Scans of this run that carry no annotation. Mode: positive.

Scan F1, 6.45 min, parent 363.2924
mz:361.1324 ab:100, mz:193.0820 ab:81, mz:361.2360 ab:58, mz:233.1142 ab:25, mz:133.0649 ab:17
mz:286.3080 ab:17, mz:268.8310 ab:16, mz:329.2345 ab:13, mz:281.2206 ab:12, mz:334.1992 ab:12

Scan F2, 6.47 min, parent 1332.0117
mz:595.1977 ab:100, mz:866.1331 ab:90, mz:785.8917 ab:84, mz:707.3788 ab:79, mz:359.2590 ab:77
mz:421.2308 ab:77, mz:481.3105 ab:77, mz:1134.4471 ab:76, mz:335.0107 ab:71, mz:1196.8086 ab:71

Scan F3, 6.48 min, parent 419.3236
mz:319.2253 ab:100, mz:177.0878 ab:83, mz:219.0985 ab:78, mz:338.2358 ab:78, mz:112.0507 ab:74
mz:401.2328 ab:67, mz:313.2096 ab:66, mz:403.3505 ab:66, mz:279.0625 ab:65, mz:229.1400 ab:61

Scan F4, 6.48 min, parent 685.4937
mz:683.4310 ab:100, mz:500.3087 ab:29, mz:595.3810 ab:22, mz:211.0490 ab:20, mz:359.1383 ab:20
mz:683.3760 ab:17, mz:371.1713 ab:16, mz:614.4128 ab:15, mz:613.3956 ab:15, mz:476.6902 ab:14

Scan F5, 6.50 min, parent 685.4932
mz:683.4335 ab:100, mz:359.1400 ab:29, mz:500.3102 ab:26, mz:301.1749 ab:23, mz:428.1324 ab:21
mz:173.0994 ab:20, mz:361.1356 ab:18, mz:595.3719 ab:18, mz:296.1522 ab:17, mz:227.1449 ab:16

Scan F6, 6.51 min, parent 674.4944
mz:301.1772 ab:100, mz:359.1381 ab:83, mz:361.1350 ab:32, mz:185.1304 ab:28, mz:302.1838 ab:18
mz:360.1437 ab:12, mz:159.1136 ab:9, mz:171.1182 ab:9, mz:223.1513 ab:9, mz:362.1356 ab:9

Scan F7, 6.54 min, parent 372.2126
mz:199.0388 ab:100, mz:81.0410 ab:89, mz:370.2251 ab:89, mz:221.0806 ab:88, mz:217.2366 ab:86
mz:215.0544 ab:83, mz:260.2012 ab:81, mz:370.2589 ab:80, mz:370.3833 ab:80, mz:210.1544 ab:78

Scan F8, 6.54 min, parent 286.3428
mz:284.3328 ab:100, mz:253.1406 ab:98, mz:264.1833 ab:98, mz:205.0885 ab:96, mz:284.2915 ab:89
mz:145.1030 ab:83, mz:159.1127 ab:83, mz:219.1765 ab:81, mz:187.1473 ab:75, mz:160.8226 ab:74

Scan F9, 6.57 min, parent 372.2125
mz:369.3003 ab:100, mz:105.0756 ab:91, mz:211.0957 ab:88, mz:348.2130 ab:76, mz:185.1261 ab:73
mz:346.9407 ab:72, mz:292.2378 ab:68, mz:349.2869 ab:68, mz:173.9880 ab:64, mz:198.0659 ab:64

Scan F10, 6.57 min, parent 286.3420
mz:284.3343 ab:100, mz:284.2947 ab:83, mz:133.0610 ab:55, mz:248.2606 ab:55, mz:217.1756 ab:51
mz:177.1361 ab:50, mz:259.2520 ab:50, mz:103.9812 ab:49, mz:268.2966 ab:47, mz:145.1005 ab:43

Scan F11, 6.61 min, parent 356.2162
mz:323.1598 ab:100, mz:354.2097 ab:54, mz:316.6629 ab:44, mz:220.9351 ab:42, mz:229.0866 ab:42
mz:121.0648 ab:39, mz:341.2069 ab:37, mz:176.0778 ab:37, mz:185.1284 ab:37, mz:209.2117 ab:37

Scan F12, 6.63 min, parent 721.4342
mz:372.1693 ab:100, mz:374.1648 ab:38, mz:373.1715 ab:21, mz:387.2502 ab:12, mz:375.2539 ab:9
mz:375.1632 ab:8, mz:383.2179 ab:7, mz:651.3751 ab:6, mz:259.1009 ab:6, mz:682.7201 ab:6

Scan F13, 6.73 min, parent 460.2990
mz:359.2205 ab:100, mz:171.0645 ab:72, mz:405.1923 ab:65, mz:444.2385 ab:60, mz:199.1033 ab:47
mz:309.1540 ab:47, mz:458.1848 ab:47, mz:432.2510 ab:47, mz:231.1387 ab:46, mz:289.1202 ab:46

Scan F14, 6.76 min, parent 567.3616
mz:565.3674 ab:100, mz:565.2443 ab:41, mz:421.2351 ab:38, mz:479.2354 ab:28, mz:362.9282 ab:26
mz:538.2465 ab:21, mz:563.8544 ab:21, mz:461.7660 ab:20, mz:298.9151 ab:18, mz:477.2605 ab:18

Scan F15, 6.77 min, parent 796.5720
mz:739.4872 ab:100, mz:501.1241 ab:73, mz:296.1010 ab:72, mz:220.9317 ab:70, mz:617.3572 ab:67
mz:455.2942 ab:66, mz:507.2269 ab:66, mz:590.9350 ab:62, mz:664.3851 ab:61, mz:469.1925 ab:59

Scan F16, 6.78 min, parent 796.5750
mz:226.9562 ab:100, mz:739.4595 ab:86, mz:404.2239 ab:81, mz:674.3699 ab:81, mz:461.2769 ab:70
mz:694.4536 ab:65, mz:302.1750 ab:62, mz:427.1124 ab:62, mz:757.6327 ab:60, mz:778.3651 ab:57

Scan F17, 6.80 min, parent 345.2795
mz:343.2227 ab:100, mz:270.3161 ab:41, mz:90.0821 ab:29, mz:224.1681 ab:28, mz:312.0880 ab:27
mz:218.1250 ab:26, mz:135.0560 ab:25, mz:291.1844 ab:25, mz:177.1438 ab:24, mz:219.1323 ab:24

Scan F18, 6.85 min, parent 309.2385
mz:306.9393 ab:100, mz:307.2202 ab:100, mz:293.2521 ab:99, mz:91.0933 ab:83, mz:169.1069 ab:75
mz:107.0818 ab:74, mz:291.1128 ab:74, mz:221.1548 ab:71, mz:275.2832 ab:69, mz:143.1084 ab:68

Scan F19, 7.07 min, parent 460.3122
mz:181.0954 ab:100, mz:253.1922 ab:95, mz:457.3278 ab:92, mz:458.2107 ab:79, mz:406.7466 ab:75
mz:171.0660 ab:74, mz:288.1194 ab:74, mz:293.1941 ab:72, mz:323.2295 ab:71, mz:388.8422 ab:70

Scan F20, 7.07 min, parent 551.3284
mz:533.2556 ab:100, mz:461.2326 ab:67, mz:523.2657 ab:60, mz:421.2381 ab:40, mz:463.2119 ab:29
mz:522.2291 ab:28, mz:451.2468 ab:27, mz:462.2772 ab:26, mz:307.1616 ab:24, mz:398.8962 ab:22

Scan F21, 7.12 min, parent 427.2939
mz:307.2039 ab:100, mz:367.2264 ab:34, mz:161.0940 ab:27, mz:213.1672 ab:24, mz:368.2279 ab:21
mz:308.2045 ab:20, mz:149.1326 ab:18, mz:235.1149 ab:18, mz:312.2653 ab:18, mz:273.3319 ab:17

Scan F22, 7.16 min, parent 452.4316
mz:308.2466 ab:100, mz:308.7495 ab:31, mz:173.1223 ab:22, mz:327.2152 ab:14, mz:309.2515 ab:11
mz:171.1209 ab:10, mz:191.1272 ab:9, mz:310.2462 ab:9, mz:182.1257 ab:9, mz:164.1247 ab:8

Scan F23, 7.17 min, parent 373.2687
mz:345.2281 ab:100, mz:271.1937 ab:90, mz:327.2150 ab:79, mz:253.1820 ab:70, mz:311.2613 ab:67
mz:182.9667 ab:54, mz:241.1488 ab:52, mz:287.1871 ab:52, mz:328.2115 ab:51, mz:259.9477 ab:46

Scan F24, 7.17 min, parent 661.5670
mz:373.2252 ab:100, mz:374.2289 ab:38, mz:345.2339 ab:37, mz:376.1606 ab:19, mz:391.2445 ab:18
mz:327.2170 ab:18, mz:377.1728 ab:16, mz:375.2269 ab:14, mz:346.2386 ab:14, mz:373.1805 ab:13

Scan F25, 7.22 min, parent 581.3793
mz:421.2387 ab:100, mz:553.2803 ab:86, mz:494.2706 ab:85, mz:493.2515 ab:62, mz:345.2418 ab:42
mz:123.0390 ab:39, mz:408.2238 ab:38, mz:493.2978 ab:31, mz:496.2739 ab:29, mz:359.6710 ab:29

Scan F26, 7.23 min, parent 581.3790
mz:421.2388 ab:100, mz:494.2652 ab:96, mz:553.2753 ab:71, mz:493.2605 ab:61, mz:554.2773 ab:60
mz:579.3454 ab:55, mz:244.0742 ab:37, mz:465.2159 ab:37, mz:345.2338 ab:34, mz:436.7885 ab:34

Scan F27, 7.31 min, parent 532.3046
mz:496.2661 ab:100, mz:497.2661 ab:74, mz:286.1413 ab:29, mz:341.2098 ab:26, mz:290.1336 ab:24
mz:234.0759 ab:23, mz:304.1522 ab:23, mz:136.0473 ab:21, mz:529.2629 ab:19, mz:423.2098 ab:19

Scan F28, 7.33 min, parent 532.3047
mz:497.2715 ab:100, mz:496.2722 ab:80, mz:152.0664 ab:63, mz:357.2049 ab:50, mz:234.9505 ab:49
mz:304.1580 ab:49, mz:222.0725 ab:41, mz:424.1521 ab:41, mz:511.0066 ab:41, mz:339.1939 ab:40

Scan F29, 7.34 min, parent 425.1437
mz:387.1201 ab:100, mz:389.1191 ab:84, mz:388.1232 ab:34, mz:390.1219 ab:14, mz:383.2104 ab:9
mz:329.1667 ab:9, mz:391.1170 ab:8, mz:423.1992 ab:8, mz:311.2529 ab:7, mz:386.8243 ab:6

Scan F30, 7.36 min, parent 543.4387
mz:511.3492 ab:100, mz:513.3668 ab:65, mz:512.3539 ab:61, mz:481.3348 ab:57, mz:178.0822 ab:33
mz:234.1084 ab:32, mz:274.1259 ab:32, mz:386.2596 ab:31, mz:481.3980 ab:27, mz:205.1138 ab:26

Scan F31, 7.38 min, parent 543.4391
mz:481.3394 ab:100, mz:511.3494 ab:76, mz:512.3551 ab:64, mz:234.1082 ab:46, mz:513.3593 ab:38
mz:291.1297 ab:35, mz:71.0972 ab:34, mz:115.0829 ab:32, mz:345.2524 ab:31, mz:117.0938 ab:30

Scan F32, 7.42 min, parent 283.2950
mz:237.2215 ab:100, mz:219.2068 ab:81, mz:137.1299 ab:69, mz:149.1282 ab:56, mz:238.2177 ab:55
mz:95.0855 ab:48, mz:123.1206 ab:44, mz:208.0912 ab:42, mz:272.1330 ab:42, mz:105.0633 ab:41

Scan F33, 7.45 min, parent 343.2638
mz:268.0161 ab:100, mz:327.2278 ab:89, mz:77.9542 ab:86, mz:215.1825 ab:86, mz:223.1501 ab:86
mz:299.7237 ab:86, mz:325.2358 ab:86, mz:211.1504 ab:85, mz:314.8812 ab:83, mz:341.2144 ab:83

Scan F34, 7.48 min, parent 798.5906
mz:337.2359 ab:100, mz:796.5042 ab:94, mz:203.1039 ab:78, mz:404.2098 ab:67, mz:262.9391 ab:65
mz:465.3420 ab:64, mz:376.1872 ab:60, mz:468.1490 ab:59, mz:173.0599 ab:58, mz:361.2266 ab:57

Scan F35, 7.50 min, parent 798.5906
mz:674.3696 ab:100, mz:404.2116 ab:83, mz:728.1199 ab:53, mz:773.8733 ab:52, mz:162.0636 ab:48
mz:596.2906 ab:46, mz:660.4714 ab:46, mz:362.9229 ab:45, mz:323.2615 ab:44, mz:497.3354 ab:44

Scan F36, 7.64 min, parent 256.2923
mz:158.8551 ab:100, mz:116.0047 ab:98, mz:146.1039 ab:98, mz:126.0944 ab:91, mz:68.0042 ab:82
mz:62.9417 ab:80, mz:188.0915 ab:80, mz:231.8044 ab:80, mz:164.9820 ab:71, mz:166.0828 ab:71

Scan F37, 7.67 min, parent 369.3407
mz:367.2192 ab:100, mz:276.1192 ab:72, mz:367.2886 ab:64, mz:209.0509 ab:63, mz:157.1022 ab:62
mz:155.0812 ab:61, mz:331.2598 ab:61, mz:298.9218 ab:59, mz:176.0807 ab:56, mz:307.1269 ab:56

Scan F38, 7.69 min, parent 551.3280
mz:479.2353 ab:100, mz:534.2564 ab:79, mz:461.2321 ab:67, mz:477.2708 ab:65, mz:505.2616 ab:65
mz:463.2099 ab:64, mz:533.2548 ab:63, mz:460.2214 ab:62, mz:523.2709 ab:56, mz:368.6655 ab:54

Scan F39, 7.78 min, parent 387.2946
mz:258.1587 ab:100, mz:299.1613 ab:59, mz:217.1212 ab:39, mz:259.1631 ab:19, mz:301.1720 ab:15
mz:218.1216 ab:14, mz:300.1646 ab:14, mz:261.1438 ab:13, mz:369.2395 ab:12, mz:287.1632 ab:10

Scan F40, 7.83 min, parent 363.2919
mz:275.1620 ab:100, mz:234.1585 ab:74, mz:345.2353 ab:17, mz:276.1651 ab:14, mz:235.1620 ab:13
mz:346.2447 ab:10, mz:247.1628 ab:10, mz:263.1598 ab:8, mz:322.2750 ab:7, mz:245.1488 ab:7

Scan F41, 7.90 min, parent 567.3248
mz:549.2517 ab:100, mz:523.2714 ab:96, mz:538.2554 ab:58, mz:466.2578 ab:50, mz:477.2604 ab:44
mz:539.2663 ab:39, mz:421.2426 ab:36, mz:435.2253 ab:34, mz:495.2769 ab:34, mz:476.2176 ab:33

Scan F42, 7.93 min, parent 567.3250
mz:523.2655 ab:100, mz:549.2465 ab:77, mz:226.9545 ab:50, mz:476.2106 ab:43, mz:524.2728 ab:43
mz:539.2603 ab:42, mz:465.2462 ab:35, mz:522.2584 ab:34, mz:538.2614 ab:33, mz:422.2406 ab:32

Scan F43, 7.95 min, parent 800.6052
mz:158.9656 ab:100, mz:306.2000 ab:84, mz:243.0649 ab:82, mz:197.0226 ab:77, mz:343.2074 ab:77
mz:435.2967 ab:76, mz:662.5139 ab:74, mz:611.2465 ab:72, mz:797.4478 ab:69, mz:261.1434 ab:68

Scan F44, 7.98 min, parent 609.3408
mz:550.2546 ab:100, mz:591.2641 ab:61, mz:531.2382 ab:53, mz:559.2358 ab:51, mz:503.2417 ab:44
mz:577.2426 ab:39, mz:532.2397 ab:35, mz:549.2474 ab:35, mz:521.2491 ab:33, mz:515.2442 ab:29

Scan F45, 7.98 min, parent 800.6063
mz:618.4455 ab:100, mz:404.2130 ab:98, mz:245.1075 ab:96, mz:434.3047 ab:89, mz:251.8570 ab:85
mz:262.1273 ab:85, mz:536.3303 ab:85, mz:617.3672 ab:85, mz:199.1095 ab:83, mz:239.2246 ab:83

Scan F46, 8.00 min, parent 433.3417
mz:226.9524 ab:100, mz:411.2538 ab:98, mz:296.2549 ab:87, mz:363.0447 ab:80, mz:244.2390 ab:77
mz:311.2940 ab:77, mz:362.2376 ab:73, mz:288.2075 ab:71, mz:359.7501 ab:71, mz:377.6674 ab:71

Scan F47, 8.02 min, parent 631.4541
mz:511.3409 ab:100, mz:512.3453 ab:36, mz:572.3674 ab:34, mz:571.3596 ab:29, mz:513.3451 ab:18
mz:498.9390 ab:9, mz:537.2319 ab:9, mz:191.8235 ab:9, mz:214.1564 ab:9, mz:197.1483 ab:9

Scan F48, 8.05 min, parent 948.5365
mz:930.4229 ab:100, mz:886.4166 ab:83, mz:931.4131 ab:79, mz:314.0733 ab:76, mz:396.1664 ab:68
mz:187.1048 ab:65, mz:347.1925 ab:63, mz:850.3295 ab:63, mz:888.4103 ab:63, mz:848.3381 ab:62

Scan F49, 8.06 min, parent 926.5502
mz:908.4300 ab:100, mz:876.3979 ab:50, mz:794.3380 ab:46, mz:503.1945 ab:41, mz:895.4192 ab:41
mz:896.4011 ab:37, mz:909.4261 ab:37, mz:923.0247 ab:34, mz:154.1250 ab:32, mz:756.2645 ab:31

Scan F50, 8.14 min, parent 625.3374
mz:465.2304 ab:100, mz:538.2538 ab:96, mz:565.2437 ab:88, mz:451.2156 ab:58, mz:537.2477 ab:57
mz:452.2170 ab:56, mz:523.2303 ab:54, mz:539.2594 ab:53, mz:493.2640 ab:48, mz:566.2473 ab:47

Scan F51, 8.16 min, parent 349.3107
mz:347.2522 ab:100, mz:347.2021 ab:41, mz:190.0501 ab:40, mz:341.2123 ab:35, mz:302.0430 ab:35
mz:332.1183 ab:35, mz:95.0822 ab:34, mz:249.1602 ab:32, mz:189.1652 ab:31, mz:307.2592 ab:31

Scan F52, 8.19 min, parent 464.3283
mz:462.3129 ab:100, mz:159.1212 ab:62, mz:345.2524 ab:61, mz:434.2813 ab:59, mz:461.3080 ab:58
mz:219.0927 ab:51, mz:188.1022 ab:48, mz:316.8049 ab:48, mz:421.3211 ab:47, mz:199.1508 ab:45

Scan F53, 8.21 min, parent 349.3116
mz:347.2526 ab:100, mz:303.2373 ab:79, mz:114.0500 ab:68, mz:151.0759 ab:55, mz:129.0701 ab:53
mz:312.2565 ab:48, mz:293.7191 ab:47, mz:141.1302 ab:46, mz:332.9421 ab:45, mz:188.9464 ab:44

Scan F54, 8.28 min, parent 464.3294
mz:143.0846 ab:100, mz:158.9681 ab:91, mz:113.0895 ab:84, mz:220.1583 ab:83, mz:389.2692 ab:83
mz:462.3216 ab:83, mz:417.1942 ab:80, mz:209.0049 ab:77, mz:249.1453 ab:75, mz:439.1367 ab:75

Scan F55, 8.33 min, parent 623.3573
mz:605.2743 ab:100, mz:550.2522 ab:95, mz:559.2306 ab:85, mz:551.2617 ab:79, mz:477.2299 ab:75
mz:503.2467 ab:70, mz:515.2471 ab:58, mz:549.2495 ab:48, mz:478.2315 ab:45, mz:531.2383 ab:44

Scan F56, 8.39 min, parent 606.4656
mz:591.2599 ab:100, mz:531.2390 ab:51, mz:559.2322 ab:48, mz:577.2625 ab:45, mz:541.2311 ab:26
mz:532.2444 ab:26, mz:549.2601 ab:25, mz:550.2563 ab:20, mz:503.2396 ab:17, mz:515.2458 ab:16

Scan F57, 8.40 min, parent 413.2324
mz:273.0303 ab:100, mz:331.2094 ab:40, mz:243.2173 ab:28, mz:395.3709 ab:28, mz:163.1550 ab:27
mz:310.2280 ab:27, mz:200.9523 ab:26, mz:204.1124 ab:26, mz:360.6794 ab:26, mz:255.2090 ab:25

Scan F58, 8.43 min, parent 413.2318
mz:273.0287 ab:100, mz:274.9834 ab:42, mz:285.1389 ab:42, mz:341.7499 ab:41, mz:401.2446 ab:41
mz:208.9420 ab:39, mz:384.6992 ab:39, mz:217.1166 ab:38, mz:394.3949 ab:38, mz:205.1998 ab:37

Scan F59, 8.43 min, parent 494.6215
mz:288.9180 ab:100, mz:226.9513 ab:65, mz:93.0504 ab:60, mz:123.0811 ab:50, mz:449.2189 ab:42
mz:490.2494 ab:40, mz:476.2009 ab:40, mz:213.0402 ab:38, mz:156.0419 ab:37, mz:310.1195 ab:37

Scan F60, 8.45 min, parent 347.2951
mz:345.2409 ab:100, mz:221.0453 ab:37, mz:290.6858 ab:37, mz:276.1857 ab:34, mz:246.0993 ab:34
mz:160.9817 ab:33, mz:218.0411 ab:33, mz:187.1514 ab:32, mz:291.7553 ab:31, mz:220.1439 ab:30

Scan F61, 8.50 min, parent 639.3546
mz:538.2518 ab:100, mz:466.2383 ab:71, mz:566.2478 ab:60, mz:337.0244 ab:49, mz:523.2320 ab:49
mz:493.2588 ab:47, mz:539.2607 ab:45, mz:521.2543 ab:44, mz:451.2144 ab:44, mz:465.2322 ab:44

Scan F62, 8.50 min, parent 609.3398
mz:531.2350 ab:100, mz:559.2280 ab:67, mz:503.2440 ab:52, mz:532.2415 ab:47, mz:515.2675 ab:44
mz:477.2250 ab:43, mz:587.3075 ab:42, mz:591.2552 ab:41, mz:592.2717 ab:41, mz:485.2374 ab:40

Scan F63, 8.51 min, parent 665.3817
mz:226.9439 ab:100, mz:347.2530 ab:97, mz:177.1622 ab:67, mz:634.8260 ab:67, mz:104.9919 ab:64
mz:611.4727 ab:64, mz:270.0494 ab:63, mz:425.9119 ab:63, mz:202.1271 ab:59, mz:427.2680 ab:59

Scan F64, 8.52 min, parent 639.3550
mz:538.2505 ab:100, mz:451.2096 ab:90, mz:565.2446 ab:82, mz:637.3031 ab:66, mz:493.2629 ab:64
mz:547.2269 ab:61, mz:566.2499 ab:53, mz:476.2316 ab:52, mz:466.2357 ab:51, mz:494.2612 ab:50

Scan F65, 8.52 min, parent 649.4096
mz:647.4413 ab:100, mz:231.0964 ab:93, mz:646.4668 ab:81, mz:442.8684 ab:66, mz:565.1994 ab:63
mz:226.9561 ab:60, mz:372.2006 ab:60, mz:487.2885 ab:60, mz:238.0535 ab:59, mz:325.1717 ab:58

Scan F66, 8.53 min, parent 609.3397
mz:550.2499 ab:100, mz:531.2453 ab:83, mz:485.2305 ab:77, mz:476.2178 ab:58, mz:499.2240 ab:56
mz:577.2458 ab:55, mz:559.2304 ab:54, mz:607.2509 ab:50, mz:235.1277 ab:49, mz:549.2523 ab:49

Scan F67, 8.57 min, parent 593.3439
mz:533.2488 ab:100, mz:534.2542 ab:68, mz:461.2256 ab:38, mz:593.3369 ab:31, mz:447.2155 ab:25
mz:535.2728 ab:25, mz:460.2284 ab:24, mz:491.2354 ab:24, mz:565.2759 ab:24, mz:591.4033 ab:24

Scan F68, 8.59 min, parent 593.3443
mz:533.2554 ab:100, mz:534.2577 ab:47, mz:460.2287 ab:23, mz:505.2225 ab:21, mz:461.2336 ab:19
mz:462.2420 ab:18, mz:535.2633 ab:17, mz:447.2144 ab:16, mz:492.2537 ab:15, mz:565.2795 ab:14

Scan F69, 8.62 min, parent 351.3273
mz:333.2795 ab:100, mz:237.2256 ab:88, mz:311.3000 ab:69, mz:349.1873 ab:63, mz:277.1257 ab:50
mz:349.2760 ab:49, mz:109.0989 ab:45, mz:224.2130 ab:45, mz:349.2371 ab:45, mz:107.0861 ab:43

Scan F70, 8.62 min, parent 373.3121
mz:371.1622 ab:100, mz:371.2568 ab:92, mz:277.1456 ab:64, mz:212.9154 ab:62, mz:371.1804 ab:60
mz:350.1246 ab:59, mz:171.0378 ab:58, mz:357.2868 ab:55, mz:302.1094 ab:54, mz:358.2540 ab:54

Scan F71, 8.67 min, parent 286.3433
mz:220.9329 ab:100, mz:105.0715 ab:63, mz:72.0585 ab:57, mz:284.2844 ab:50, mz:207.0306 ab:47
mz:149.9799 ab:45, mz:268.3015 ab:44, mz:249.2680 ab:42, mz:219.9223 ab:41, mz:208.0511 ab:40

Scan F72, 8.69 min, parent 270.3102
mz:251.2345 ab:100, mz:140.9837 ab:51, mz:192.1242 ab:45, mz:229.9967 ab:41, mz:261.1874 ab:41
mz:125.1268 ab:39, mz:236.1019 ab:39, mz:238.1731 ab:39, mz:241.1579 ab:39, mz:155.1358 ab:38

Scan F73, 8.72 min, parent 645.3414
mz:537.2256 ab:100, mz:538.2313 ab:43, mz:581.2141 ab:27, mz:627.2604 ab:21, mz:601.2742 ab:19
mz:387.1493 ab:18, mz:555.2386 ab:18, mz:302.2195 ab:17, mz:511.2391 ab:17, mz:645.3486 ab:16

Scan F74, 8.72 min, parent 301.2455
mz:258.2508 ab:100, mz:240.2384 ab:63, mz:257.2452 ab:41, mz:219.2146 ab:37, mz:113.9863 ab:34
mz:180.0687 ab:34, mz:258.1829 ab:34, mz:174.1560 ab:33, mz:227.9042 ab:33, mz:123.1140 ab:32

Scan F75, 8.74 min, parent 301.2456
mz:258.2507 ab:100, mz:239.2306 ab:29, mz:257.2476 ab:24, mz:104.8636 ab:21, mz:203.1752 ab:21
mz:180.1890 ab:20, mz:240.2444 ab:19, mz:276.2631 ab:18, mz:259.2476 ab:18, mz:111.1177 ab:18

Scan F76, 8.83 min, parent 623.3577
mz:550.2621 ab:100, mz:560.2253 ab:72, mz:551.2621 ab:61, mz:531.2336 ab:55, mz:477.2311 ab:45
mz:503.2439 ab:44, mz:606.2728 ab:36, mz:463.2203 ab:29, mz:605.2706 ab:27, mz:515.2369 ab:26

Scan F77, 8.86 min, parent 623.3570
mz:559.2272 ab:100, mz:551.2712 ab:82, mz:531.2396 ab:72, mz:605.2776 ab:69, mz:560.2316 ab:67
mz:533.2568 ab:58, mz:549.2421 ab:58, mz:577.2462 ab:55, mz:550.2588 ab:53, mz:485.2284 ab:51

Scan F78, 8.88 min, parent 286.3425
mz:284.2944 ab:100, mz:159.1238 ab:9, mz:107.0859 ab:9, mz:95.0862 ab:9, mz:116.1054 ab:9
mz:228.1927 ab:7, mz:243.1674 ab:7, mz:278.1297 ab:6, mz:198.8871 ab:6, mz:200.8759 ab:6

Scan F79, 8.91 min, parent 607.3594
mz:533.2513 ab:100, mz:535.2647 ab:66, mz:534.2547 ab:39, mz:536.2736 ab:24, mz:448.2216 ab:22
mz:505.2206 ab:20, mz:520.2534 ab:19, mz:460.2217 ab:18, mz:459.2121 ab:17, mz:327.2273 ab:17

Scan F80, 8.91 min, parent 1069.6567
mz:535.2696 ab:100, mz:536.2740 ab:26, mz:537.2733 ab:13, mz:226.9492 ab:6, mz:536.3239 ab:6
mz:449.2138 ab:5, mz:770.9993 ab:5, mz:764.7799 ab:4, mz:243.9376 ab:4, mz:650.4478 ab:4

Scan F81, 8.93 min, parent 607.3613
mz:533.2542 ab:100, mz:535.2691 ab:67, mz:534.2568 ab:56, mz:550.2578 ab:31, mz:460.2253 ab:27
mz:536.2747 ab:25, mz:447.2112 ab:18, mz:578.2505 ab:17, mz:505.2341 ab:16, mz:519.2338 ab:16

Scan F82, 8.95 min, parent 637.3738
mz:549.2484 ab:100, mz:550.2564 ab:76, mz:559.2379 ab:73, mz:605.2749 ab:71, mz:533.2582 ab:59
mz:503.2414 ab:52, mz:560.2391 ab:51, mz:516.2430 ab:48, mz:531.2396 ab:46, mz:532.2445 ab:45

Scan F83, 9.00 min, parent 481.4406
mz:479.3285 ab:100, mz:379.2793 ab:94, mz:338.2735 ab:67, mz:463.3733 ab:62, mz:380.2815 ab:62
mz:295.2231 ab:45, mz:479.2249 ab:45, mz:183.1040 ab:43, mz:417.2393 ab:41, mz:239.1579 ab:38

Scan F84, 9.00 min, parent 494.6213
mz:288.9188 ab:100, mz:158.9658 ab:97, mz:471.1988 ab:62, mz:491.0952 ab:59, mz:133.1046 ab:55
mz:381.2933 ab:53, mz:457.3173 ab:51, mz:166.0831 ab:49, mz:275.2109 ab:48, mz:256.1156 ab:47

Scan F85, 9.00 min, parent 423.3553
mz:295.1937 ab:100, mz:313.2315 ab:74, mz:149.1332 ab:72, mz:313.2033 ab:71, mz:217.1927 ab:69
mz:322.2577 ab:69, mz:288.9221 ab:65, mz:307.2876 ab:65, mz:291.9013 ab:63, mz:372.2429 ab:63

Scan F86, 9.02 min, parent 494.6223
mz:226.9490 ab:100, mz:410.1536 ab:76, mz:283.0462 ab:74, mz:479.7506 ab:74, mz:459.2857 ab:62
mz:341.7941 ab:60, mz:218.0441 ab:55, mz:381.2981 ab:55, mz:453.1701 ab:54, mz:487.2188 ab:53

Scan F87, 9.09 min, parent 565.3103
mz:430.9096 ab:100, mz:521.2564 ab:94, mz:503.2495 ab:75, mz:492.2552 ab:71, mz:493.2445 ab:69
mz:158.9616 ab:65, mz:362.9237 ab:58, mz:146.1065 ab:56, mz:165.1279 ab:56, mz:562.8505 ab:56

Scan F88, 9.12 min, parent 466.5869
mz:415.1935 ab:100, mz:239.1508 ab:94, mz:242.2810 ab:94, mz:463.3868 ab:92, mz:133.1046 ab:86
mz:434.2931 ab:84, mz:464.3799 ab:81, mz:422.6869 ab:78, mz:402.1495 ab:75, mz:431.2962 ab:75

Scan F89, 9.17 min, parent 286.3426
mz:284.2924 ab:100, mz:235.1489 ab:66, mz:175.1104 ab:46, mz:269.9547 ab:41, mz:123.0786 ab:36
mz:226.1474 ab:36, mz:255.3008 ab:33, mz:234.0548 ab:32, mz:140.0685 ab:30, mz:149.1331 ab:28

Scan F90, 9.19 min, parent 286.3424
mz:284.2958 ab:100, mz:217.1369 ab:52, mz:140.0309 ab:48, mz:268.2957 ab:46, mz:215.2032 ab:42
mz:222.1439 ab:40, mz:221.0806 ab:39, mz:238.9476 ab:39, mz:195.8098 ab:38, mz:269.3012 ab:38

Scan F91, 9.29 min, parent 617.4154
mz:425.2179 ab:100, mz:183.0337 ab:95, mz:177.0535 ab:86, mz:259.0050 ab:84, mz:323.0076 ab:82
mz:338.1758 ab:82, mz:502.4470 ab:81, mz:594.8340 ab:81, mz:614.4132 ab:81, mz:434.8855 ab:79

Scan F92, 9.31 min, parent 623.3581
mz:545.2534 ab:100, mz:605.2766 ab:44, mz:550.2592 ab:43, mz:546.2573 ab:38, mz:573.2472 ab:37
mz:606.2769 ab:26, mz:459.2159 ab:21, mz:574.2535 ab:19, mz:503.2450 ab:17, mz:564.2748 ab:15

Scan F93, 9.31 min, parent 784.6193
mz:226.9507 ab:100, mz:594.4750 ab:97, mz:749.4880 ab:77, mz:695.5239 ab:69, mz:645.2765 ab:63
mz:696.5464 ab:61, mz:711.5150 ab:58, mz:655.4932 ab:57, mz:654.4828 ab:56, mz:721.4998 ab:56

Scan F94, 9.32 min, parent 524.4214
mz:522.5983 ab:100, mz:105.0694 ab:11, mz:509.4022 ab:11, mz:504.2599 ab:10, mz:256.2587 ab:10
mz:247.1331 ab:9, mz:458.2280 ab:9, mz:507.9931 ab:9, mz:144.9782 ab:8, mz:447.2462 ab:8

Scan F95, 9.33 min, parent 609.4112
mz:607.2932 ab:100, mz:226.9489 ab:80, mz:421.2339 ab:66, mz:606.4279 ab:56, mz:271.0935 ab:55
mz:553.2946 ab:53, mz:421.3090 ab:51, mz:525.2958 ab:47, mz:336.9404 ab:46, mz:605.4459 ab:45

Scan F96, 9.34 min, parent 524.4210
mz:522.5925 ab:100, mz:521.3013 ab:12, mz:185.8875 ab:9, mz:215.1622 ab:9, mz:324.9095 ab:9
mz:501.8143 ab:9, mz:320.8659 ab:8, mz:522.6888 ab:8, mz:513.8848 ab:8, mz:158.9606 ab:8

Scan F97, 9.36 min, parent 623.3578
mz:545.2509 ab:100, mz:546.2535 ab:68, mz:605.2807 ab:63, mz:550.2679 ab:58, mz:604.6151 ab:49
mz:563.2618 ab:48, mz:573.2539 ab:48, mz:574.2438 ab:41, mz:508.2827 ab:39, mz:564.2648 ab:39

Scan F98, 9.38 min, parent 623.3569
mz:605.2700 ab:100, mz:550.2549 ab:92, mz:514.2274 ab:90, mz:546.2526 ab:66, mz:515.2408 ab:64
mz:574.2570 ab:58, mz:551.2408 ab:57, mz:573.2475 ab:57, mz:545.2556 ab:56, mz:158.9606 ab:54

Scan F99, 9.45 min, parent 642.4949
mz:226.9576 ab:100, mz:495.4216 ab:82, mz:640.4442 ab:73, mz:566.8991 ab:69, mz:133.0840 ab:67
mz:265.1027 ab:60, mz:640.3838 ab:60, mz:564.7456 ab:59, mz:601.2691 ab:59, mz:639.9637 ab:57

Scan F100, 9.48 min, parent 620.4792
mz:618.4363 ab:100, mz:550.2557 ab:60, mz:226.9488 ab:58, mz:617.9313 ab:56, mz:545.2655 ab:52
mz:617.4310 ab:52, mz:618.9405 ab:48, mz:330.2325 ab:43, mz:584.4380 ab:40, mz:617.3524 ab:40

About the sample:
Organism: Cyanobacteria
Acquired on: maXis
Study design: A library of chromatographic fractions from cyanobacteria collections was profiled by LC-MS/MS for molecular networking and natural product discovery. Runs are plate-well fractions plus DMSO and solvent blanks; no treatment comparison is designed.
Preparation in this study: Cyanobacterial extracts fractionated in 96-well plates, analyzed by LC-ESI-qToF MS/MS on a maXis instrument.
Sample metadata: method: LC-ESI-qToF MS/MS, maXis
Project: Cyanobacteria
Accession: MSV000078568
